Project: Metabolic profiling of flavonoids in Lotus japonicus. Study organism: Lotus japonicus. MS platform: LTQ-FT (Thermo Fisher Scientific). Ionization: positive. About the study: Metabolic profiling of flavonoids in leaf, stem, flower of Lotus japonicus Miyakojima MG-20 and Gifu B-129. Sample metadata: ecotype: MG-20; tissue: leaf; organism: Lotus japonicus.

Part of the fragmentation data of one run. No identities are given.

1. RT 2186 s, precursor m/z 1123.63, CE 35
```
{1065.67, 100}
{1066.63, 57}
{1105.67, 23}
{1067.69, 18}
{1106.67, 15}
{994.62, 7}
{1107.69, 6}
{995.60, 5}
{1037.62, 4}
{1095.60, 3}
{1038.68, 3}
{996.60, 2}
{948.65, 2}
{1061.73, 2}
```

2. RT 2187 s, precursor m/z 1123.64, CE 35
```
{1065.66, 100}
{1066.65, 60}
{1105.64, 23}
{1067.62, 17}
{1106.67, 15}
{994.56, 7}
{995.60, 4}
{1107.64, 4}
{1037.66, 3}
{863.46, 3}
{1095.70, 3}
{1096.69, 3}
{1038.72, 3}
{864.54, 2}
```

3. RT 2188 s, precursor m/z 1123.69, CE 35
```
{1065.58, 100}
{1066.62, 59}
{1105.63, 25}
{1067.70, 19}
{1106.63, 18}
{1107.63, 5}
{1095.63, 5}
{994.60, 4}
{1037.57, 4}
{995.57, 4}
{863.59, 3}
{898.59, 2}
{948.53, 2}
{1096.66, 2}
```

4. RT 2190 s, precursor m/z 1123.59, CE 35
```
{1065.61, 100}
{1066.60, 65}
{1105.63, 25}
{1067.67, 19}
{1106.67, 16}
{994.61, 9}
{995.59, 5}
{1107.74, 4}
{1095.59, 4}
{1037.59, 3}
{1096.70, 3}
{1038.60, 3}
{863.39, 2}
{1061.77, 2}
```

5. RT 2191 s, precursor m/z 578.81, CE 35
```
{433.01, 100}
{287.12, 7}
```

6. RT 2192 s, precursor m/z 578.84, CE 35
```
{433.02, 100}
{287.09, 7}
```

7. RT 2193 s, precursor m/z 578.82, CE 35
```
{433.04, 100}
{287.16, 6}
```

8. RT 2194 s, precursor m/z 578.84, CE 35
```
{433.01, 100}
{287.09, 6}
```

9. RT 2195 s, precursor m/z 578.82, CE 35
```
{433.04, 100}
{287.07, 7}
```

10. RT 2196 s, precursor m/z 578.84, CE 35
```
{432.98, 100}
{287.10, 6}
```

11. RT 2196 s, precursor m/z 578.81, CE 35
```
{433.02, 100}
{287.13, 7}
```

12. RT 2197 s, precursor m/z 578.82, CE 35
```
{433.05, 100}
{287.09, 6}
```

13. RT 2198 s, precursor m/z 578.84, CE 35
```
{433.04, 100}
{287.13, 6}
```

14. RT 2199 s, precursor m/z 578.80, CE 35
```
{433.04, 100}
{287.12, 7}
```

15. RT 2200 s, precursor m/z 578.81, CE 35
```
{433.06, 100}
{287.11, 7}
```

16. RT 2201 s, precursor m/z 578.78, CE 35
```
{432.99, 100}
{287.19, 7}
```

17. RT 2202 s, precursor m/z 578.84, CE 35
```
{433.01, 100}
{287.14, 7}
```

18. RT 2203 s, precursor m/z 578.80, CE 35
```
{433.04, 100}
{287.15, 7}
```

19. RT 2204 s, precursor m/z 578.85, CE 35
```
{432.97, 100}
{287.11, 6}
```

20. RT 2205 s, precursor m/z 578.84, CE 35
```
{433.04, 100}
{287.13, 7}
```

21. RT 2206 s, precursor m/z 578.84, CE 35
```
{433.00, 100}
{287.19, 7}
```

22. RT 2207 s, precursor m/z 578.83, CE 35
```
{433.03, 100}
{287.15, 7}
```

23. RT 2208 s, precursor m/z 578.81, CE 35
```
{432.99, 100}
{287.10, 7}
```

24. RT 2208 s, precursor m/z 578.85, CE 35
```
{433.02, 100}
{287.14, 6}
```

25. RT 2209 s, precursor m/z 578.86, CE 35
```
{433.03, 100}
{287.17, 7}
```

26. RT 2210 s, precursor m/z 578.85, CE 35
```
{433.01, 100}
{287.15, 6}
```

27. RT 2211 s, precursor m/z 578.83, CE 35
```
{432.98, 100}
{287.18, 6}
```

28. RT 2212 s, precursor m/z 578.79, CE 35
```
{432.99, 100}
{287.09, 6}
```

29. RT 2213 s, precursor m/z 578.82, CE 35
```
{433.00, 100}
{287.13, 6}
```

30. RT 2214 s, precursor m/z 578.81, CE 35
```
{433.05, 100}
{287.22, 7}
```

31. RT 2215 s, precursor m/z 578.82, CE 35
```
{432.97, 100}
{287.22, 6}
```

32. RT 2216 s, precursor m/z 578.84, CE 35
```
{433.02, 100}
{287.20, 7}
```

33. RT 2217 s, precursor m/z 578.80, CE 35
```
{433.00, 100}
{287.11, 6}
```

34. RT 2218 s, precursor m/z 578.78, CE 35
```
{433.02, 100}
{287.19, 7}
```

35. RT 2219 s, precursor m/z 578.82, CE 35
```
{433.07, 100}
{287.20, 6}
```

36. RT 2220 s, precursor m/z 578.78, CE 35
```
{432.95, 100}
{287.14, 8}
{569.47, 1}
```

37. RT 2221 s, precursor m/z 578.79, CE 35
```
{432.99, 100}
{287.11, 7}
```

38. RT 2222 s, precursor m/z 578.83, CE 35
```
{433.00, 100}
{287.14, 8}
{549.21, 1}
```

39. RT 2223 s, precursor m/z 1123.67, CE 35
```
{1065.64, 100}
{1066.63, 62}
{1105.66, 24}
{1067.61, 20}
{1106.67, 14}
{994.60, 9}
{995.62, 5}
{1107.68, 5}
{1037.70, 5}
{1095.63, 3}
{1038.56, 3}
{864.47, 2}
{863.41, 2}
{996.63, 2}
```

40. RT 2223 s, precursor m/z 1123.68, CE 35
```
{1065.64, 100}
{1066.63, 69}
{1105.64, 22}
{1067.65, 22}
{1106.64, 14}
{994.64, 8}
{1107.71, 7}
{1037.70, 5}
{995.62, 3}
{1096.64, 3}
{898.58, 3}
{1095.65, 2}
{1038.67, 2}
{863.60, 2}
```

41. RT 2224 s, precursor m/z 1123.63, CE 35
```
{1065.58, 100}
{1066.61, 63}
{1105.66, 25}
{1106.65, 16}
{1067.72, 16}
{994.59, 7}
{1107.76, 5}
{995.66, 4}
{1095.62, 4}
{1037.62, 3}
{863.47, 3}
{1038.72, 2}
{898.51, 2}
{1096.68, 2}
```

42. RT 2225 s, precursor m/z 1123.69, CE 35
```
{1065.64, 100}
{1066.66, 59}
{1105.65, 21}
{1067.79, 19}
{1106.69, 13}
{994.67, 8}
{1107.81, 6}
{995.66, 5}
{1037.57, 4}
{1095.64, 3}
{1038.58, 2}
{863.39, 2}
{1096.71, 2}
{948.45, 2}
```

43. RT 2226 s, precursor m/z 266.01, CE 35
```
{249.08, 100}
```

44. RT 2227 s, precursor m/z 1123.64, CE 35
```
{1065.61, 100}
{1066.63, 63}
{1105.65, 25}
{1067.62, 16}
{1106.70, 16}
{994.65, 8}
{995.69, 5}
{1107.65, 5}
{1037.60, 5}
{1095.59, 4}
{1096.73, 3}
{1061.81, 2}
{863.58, 2}
{898.59, 2}
```

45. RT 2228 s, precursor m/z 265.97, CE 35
```
{249.11, 100}
```

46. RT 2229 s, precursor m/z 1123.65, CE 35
```
{1065.61, 100}
{1066.66, 61}
{1105.67, 21}
{1067.68, 19}
{1106.67, 15}
{994.56, 7}
{1107.77, 6}
{995.59, 4}
{1037.68, 3}
{1095.66, 2}
{863.40, 2}
{1038.66, 2}
{864.53, 2}
{899.61, 2}
```

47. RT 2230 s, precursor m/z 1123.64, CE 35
```
{1065.65, 100}
{1066.66, 63}
{1105.65, 22}
{1067.76, 21}
{1106.65, 17}
{994.54, 7}
{1107.68, 6}
{995.54, 4}
{1037.73, 3}
{1095.65, 3}
{1038.63, 3}
{863.49, 3}
{1061.73, 2}
{1096.69, 2}
```

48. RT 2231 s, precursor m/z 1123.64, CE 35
```
{1065.63, 100}
{1066.64, 61}
{1105.65, 25}
{1067.63, 19}
{1106.67, 13}
{994.60, 7}
{995.66, 5}
{1107.79, 4}
{1095.62, 3}
{1037.56, 3}
{1038.66, 3}
{1096.66, 2}
{863.47, 2}
{899.68, 1}
```

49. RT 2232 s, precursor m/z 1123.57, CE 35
```
{1065.63, 100}
{1066.67, 58}
{1105.67, 22}
{1106.66, 16}
{1067.58, 16}
{994.58, 6}
{1107.73, 4}
{995.71, 4}
{1095.60, 4}
{1038.72, 3}
{1037.68, 3}
{863.33, 3}
{948.66, 2}
{1096.69, 2}
```

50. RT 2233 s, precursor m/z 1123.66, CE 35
```
{1065.66, 100}
{1066.68, 65}
{1105.65, 23}
{1067.68, 20}
{1106.69, 16}
{994.56, 7}
{1107.67, 5}
{995.62, 4}
{1095.59, 4}
{1037.69, 4}
{1038.75, 3}
{863.44, 3}
{1096.69, 2}
{898.61, 2}
```

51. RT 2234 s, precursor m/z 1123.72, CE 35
```
{1065.65, 100}
{1066.66, 56}
{1105.65, 23}
{1067.64, 19}
{1106.65, 14}
{994.58, 7}
{1107.76, 6}
{995.67, 5}
{1037.65, 4}
{1095.64, 3}
{1038.58, 2}
{1096.79, 2}
{863.40, 2}
{1039.74, 2}
```

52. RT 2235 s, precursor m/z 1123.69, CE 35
```
{1065.60, 100}
{1066.57, 60}
{1105.65, 23}
{1067.61, 20}
{1106.65, 15}
{994.58, 7}
{1107.72, 6}
{995.67, 4}
{1095.68, 3}
{1037.57, 3}
{898.57, 3}
{863.41, 2}
{1038.56, 2}
{1062.45, 2}
```

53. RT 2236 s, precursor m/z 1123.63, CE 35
```
{1065.64, 100}
{1066.62, 57}
{1105.73, 23}
{1067.65, 20}
{1106.71, 16}
{994.55, 6}
{1107.66, 5}
{995.59, 5}
{1037.75, 4}
{1038.64, 3}
{1095.69, 2}
{864.54, 2}
{1096.62, 2}
{1061.86, 2}
```

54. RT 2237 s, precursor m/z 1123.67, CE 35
```
{1065.68, 100}
{1066.63, 62}
{1105.66, 26}
{1067.59, 22}
{1106.64, 16}
{994.53, 7}
{1107.76, 5}
{995.66, 4}
{1095.66, 3}
{1037.61, 3}
{1038.63, 3}
{863.36, 2}
{898.62, 2}
{1061.82, 2}
```

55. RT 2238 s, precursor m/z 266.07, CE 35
```
{249.14, 100}
```

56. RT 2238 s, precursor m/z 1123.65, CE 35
```
{1065.59, 100}
{1066.60, 57}
{1105.65, 23}
{1067.59, 19}
{1106.64, 14}
{994.58, 6}
{1037.60, 6}
{1107.64, 5}
{995.56, 5}
{1095.66, 4}
{1096.66, 3}
{863.38, 2}
{1038.59, 2}
{864.47, 2}
```

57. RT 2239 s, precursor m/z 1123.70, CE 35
```
{1065.61, 100}
{1066.68, 61}
{1105.66, 26}
{1106.62, 16}
{1067.75, 16}
{994.55, 8}
{1107.64, 5}
{1095.66, 4}
{1038.69, 3}
{1037.69, 3}
{1096.65, 3}
{995.60, 2}
{863.42, 2}
{948.58, 2}
```

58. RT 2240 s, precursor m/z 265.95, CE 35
```
{249.07, 100}
```

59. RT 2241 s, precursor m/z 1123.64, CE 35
```
{1065.59, 100}
{1066.65, 60}
{1105.62, 24}
{1067.63, 20}
{1106.64, 16}
{994.56, 8}
{1107.62, 4}
{995.52, 4}
{1095.56, 3}
{1037.64, 3}
{1038.71, 3}
{863.46, 3}
{1096.62, 2}
{864.49, 2}
```

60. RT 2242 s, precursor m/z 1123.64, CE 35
```
{1065.60, 100}
{1066.66, 60}
{1105.63, 26}
{1067.60, 18}
{1106.65, 15}
{1107.71, 6}
{994.60, 5}
{995.60, 5}
{1038.63, 4}
{1037.61, 4}
{1095.58, 3}
{863.43, 3}
{1096.79, 3}
{898.51, 2}
```

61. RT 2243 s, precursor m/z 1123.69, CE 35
```
{1065.67, 100}
{1066.63, 59}
{1105.62, 22}
{1067.75, 21}
{1106.68, 15}
{994.62, 8}
{995.66, 5}
{1107.73, 5}
{1095.65, 4}
{1037.71, 3}
{1038.65, 3}
{863.53, 3}
{1096.75, 2}
{898.59, 2}
```

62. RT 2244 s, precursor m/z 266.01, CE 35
```
{249.05, 100}
```

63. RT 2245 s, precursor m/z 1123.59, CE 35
```
{1065.66, 100}
{1066.67, 63}
{1105.66, 22}
{1067.72, 20}
{1106.69, 17}
{994.65, 7}
{1107.74, 5}
{995.63, 5}
{1095.63, 4}
{1038.55, 3}
{1037.69, 3}
{1096.70, 3}
{863.49, 2}
{898.56, 2}
```

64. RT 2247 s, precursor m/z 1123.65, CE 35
```
{1065.65, 100}
{1066.65, 54}
{1105.66, 23}
{1067.61, 18}
{1106.67, 14}
{994.60, 8}
{1107.74, 5}
{995.56, 5}
{1095.65, 5}
{1037.68, 3}
{1038.57, 2}
{996.73, 2}
{1096.61, 2}
{898.60, 1}
```

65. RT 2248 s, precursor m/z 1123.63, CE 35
```
{1065.66, 100}
{1066.62, 57}
{1105.67, 21}
{1067.63, 19}
{1106.67, 16}
{994.57, 6}
{995.51, 5}
{1107.64, 5}
{1037.66, 4}
{1095.62, 4}
{1038.55, 3}
{863.55, 3}
{1096.67, 2}
{1061.72, 2}
```

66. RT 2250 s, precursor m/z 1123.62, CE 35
```
{1065.62, 100}
{1066.63, 59}
{1105.59, 23}
{1067.71, 19}
{1106.67, 15}
{994.56, 7}
{1107.77, 5}
{995.61, 5}
{1037.63, 4}
{1038.61, 3}
{1095.63, 3}
{863.51, 2}
{1096.58, 2}
{948.48, 2}
```

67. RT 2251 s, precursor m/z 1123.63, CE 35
```
{1065.63, 100}
{1066.62, 54}
{1067.65, 22}
{1105.62, 21}
{1106.64, 15}
{994.63, 7}
{1107.72, 5}
{995.71, 4}
{1037.67, 4}
{1095.64, 4}
{1096.62, 3}
{1038.62, 3}
{898.57, 2}
{863.56, 2}
```

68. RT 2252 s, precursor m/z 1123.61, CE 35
```
{1065.64, 100}
{1066.57, 60}
{1105.63, 24}
{1067.63, 17}
{1106.66, 15}
{994.60, 7}
{1107.71, 5}
{995.56, 5}
{1038.62, 3}
{1037.65, 3}
{863.42, 3}
{1095.57, 2}
{1096.61, 2}
{898.54, 2}
```

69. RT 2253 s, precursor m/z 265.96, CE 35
```
{249.04, 100}
{238.03, 1}
```

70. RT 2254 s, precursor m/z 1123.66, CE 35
```
{1065.65, 100}
{1066.64, 62}
{1105.74, 22}
{1067.63, 22}
{1106.71, 13}
{994.53, 6}
{1107.67, 4}
{995.61, 4}
{1037.66, 3}
{1095.60, 3}
{1096.58, 3}
{1038.68, 2}
{863.40, 2}
{898.58, 2}
```

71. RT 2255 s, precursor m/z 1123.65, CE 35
```
{1065.60, 100}
{1066.67, 60}
{1105.65, 26}
{1067.68, 18}
{1106.66, 16}
{994.55, 7}
{1107.77, 6}
{995.56, 4}
{1037.62, 4}
{1096.72, 3}
{1095.64, 3}
{1038.69, 3}
{863.55, 2}
{864.53, 2}
```

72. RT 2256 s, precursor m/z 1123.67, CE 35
```
{1065.60, 100}
{1066.61, 64}
{1105.66, 27}
{1067.75, 21}
{1106.66, 16}
{994.58, 7}
{1107.78, 7}
{995.57, 4}
{1037.63, 4}
{1038.63, 3}
{1095.61, 3}
{1096.63, 3}
{863.48, 2}
{864.66, 2}
```

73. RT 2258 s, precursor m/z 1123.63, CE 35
```
{1065.62, 100}
{1066.64, 57}
{1105.64, 23}
{1067.65, 18}
{1106.66, 13}
{994.54, 8}
{1107.70, 5}
{995.55, 4}
{1095.61, 3}
{1037.62, 3}
{863.48, 2}
{1038.67, 2}
{898.47, 2}
{1096.62, 2}
```

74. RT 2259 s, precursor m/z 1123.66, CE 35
```
{1065.63, 100}
{1066.62, 55}
{1105.65, 23}
{1067.62, 19}
{1106.65, 14}
{994.65, 7}
{1095.62, 5}
{995.64, 4}
{1107.76, 4}
{1037.66, 4}
{1038.63, 3}
{1096.64, 2}
{863.47, 2}
{898.58, 1}
```

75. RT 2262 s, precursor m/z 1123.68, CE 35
```
{1065.61, 100}
{1066.66, 57}
{1105.64, 23}
{1067.75, 22}
{1106.69, 16}
{994.55, 8}
{1107.79, 5}
{995.55, 5}
{1037.61, 4}
{863.47, 3}
{1095.54, 3}
{1038.58, 2}
{1096.64, 2}
{1061.61, 2}
```

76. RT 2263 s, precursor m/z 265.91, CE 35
```
{249.07, 100}
```

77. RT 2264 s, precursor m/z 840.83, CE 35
```
{287.10, 100}
{433.00, 96}
{695.00, 6}
{594.93, 3}
{449.16, 2}
{823.15, 1}
```

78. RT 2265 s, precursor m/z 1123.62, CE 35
```
{1065.65, 100}
{1066.64, 62}
{1105.65, 24}
{1067.61, 19}
{1106.68, 16}
{994.66, 7}
{1107.67, 6}
{1095.66, 4}
{995.62, 4}
{1037.63, 3}
{1096.71, 3}
{863.56, 3}
{1038.69, 2}
{898.55, 2}
```

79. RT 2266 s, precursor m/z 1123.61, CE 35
```
{1065.65, 100}
{1066.65, 63}
{1105.63, 22}
{1067.75, 18}
{1106.67, 16}
{994.52, 7}
{1107.67, 4}
{995.59, 4}
{1037.69, 4}
{1095.65, 4}
{1038.64, 3}
{863.47, 3}
{864.46, 2}
{1096.68, 2}
```

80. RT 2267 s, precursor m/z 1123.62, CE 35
```
{1065.63, 100}
{1066.65, 57}
{1105.64, 23}
{1067.70, 18}
{1106.71, 15}
{994.56, 7}
{1107.67, 6}
{995.56, 5}
{1095.68, 4}
{863.54, 3}
{1038.76, 3}
{1037.60, 3}
{996.61, 2}
{898.66, 1}
```

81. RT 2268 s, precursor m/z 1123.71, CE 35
```
{1065.62, 100}
{1066.59, 68}
{1105.63, 23}
{1067.63, 20}
{1106.66, 17}
{994.60, 7}
{1107.69, 5}
{995.63, 4}
{1095.64, 3}
{1037.62, 3}
{863.45, 2}
{898.63, 2}
{1038.70, 2}
{1096.61, 2}
```

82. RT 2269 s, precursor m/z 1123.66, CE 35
```
{1065.65, 100}
{1066.64, 61}
{1105.69, 23}
{1067.67, 17}
{1106.65, 14}
{994.49, 8}
{1107.73, 6}
{995.62, 5}
{863.47, 3}
{898.57, 3}
{1037.67, 3}
{1095.68, 3}
{1038.62, 2}
{996.62, 2}
```

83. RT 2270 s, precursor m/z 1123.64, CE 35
```
{1065.61, 100}
{1066.63, 55}
{1105.66, 23}
{1067.63, 17}
{1106.64, 15}
{994.65, 8}
{1107.73, 6}
{995.65, 4}
{1037.62, 4}
{1095.54, 3}
{863.36, 2}
{1096.53, 2}
{1038.74, 2}
{1061.76, 2}
```

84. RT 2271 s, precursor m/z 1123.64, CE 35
```
{1065.62, 100}
{1066.67, 61}
{1105.66, 22}
{1067.65, 20}
{1106.66, 16}
{994.56, 7}
{1107.71, 5}
{995.59, 4}
{1037.65, 4}
{1038.67, 3}
{1096.71, 3}
{863.49, 3}
{1095.67, 2}
{898.58, 2}
```

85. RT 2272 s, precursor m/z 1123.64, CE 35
```
{1065.62, 100}
{1066.67, 55}
{1105.71, 24}
{1106.70, 17}
{1067.69, 17}
{994.66, 6}
{1107.77, 5}
{995.62, 4}
{1037.69, 4}
{1096.63, 3}
{863.66, 3}
{1095.56, 3}
{1038.62, 3}
{864.61, 2}
```

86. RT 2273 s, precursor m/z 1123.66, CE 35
```
{1065.66, 100}
{1066.65, 60}
{1105.69, 27}
{1067.65, 19}
{1106.75, 14}
{994.59, 7}
{1107.84, 6}
{995.67, 4}
{1038.66, 3}
{1095.63, 3}
{1037.70, 3}
{863.54, 2}
{898.53, 1}
{1096.70, 1}
```

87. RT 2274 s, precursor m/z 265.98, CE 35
```
{249.04, 100}
```

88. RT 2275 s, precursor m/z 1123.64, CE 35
```
{1065.62, 100}
{1066.65, 60}
{1105.71, 24}
{1067.74, 19}
{1106.71, 15}
{994.58, 8}
{995.59, 5}
{1107.64, 5}
{863.40, 4}
{1037.65, 3}
{1095.68, 2}
{1038.63, 2}
{864.37, 2}
{1061.82, 2}
```

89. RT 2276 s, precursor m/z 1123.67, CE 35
```
{1065.62, 100}
{1066.65, 57}
{1105.67, 24}
{1067.64, 18}
{1106.65, 13}
{994.63, 7}
{1107.78, 5}
{995.57, 5}
{1037.75, 4}
{1095.60, 3}
{863.41, 2}
{1038.70, 2}
{864.40, 2}
{1096.70, 2}
```

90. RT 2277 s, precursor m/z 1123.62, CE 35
```
{1065.60, 100}
{1066.62, 64}
{1105.61, 22}
{1067.63, 18}
{1106.62, 15}
{994.56, 6}
{995.57, 5}
{1107.75, 4}
{1095.60, 4}
{1037.58, 4}
{1038.58, 3}
{1096.78, 2}
{898.50, 2}
{864.59, 2}
```

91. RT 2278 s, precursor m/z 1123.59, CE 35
```
{1065.65, 100}
{1066.63, 63}
{1105.62, 23}
{1067.61, 17}
{1106.65, 16}
{994.63, 7}
{1107.77, 5}
{1037.66, 5}
{1095.67, 4}
{995.62, 4}
{863.49, 3}
{1038.64, 2}
{864.49, 2}
{898.53, 2}
```
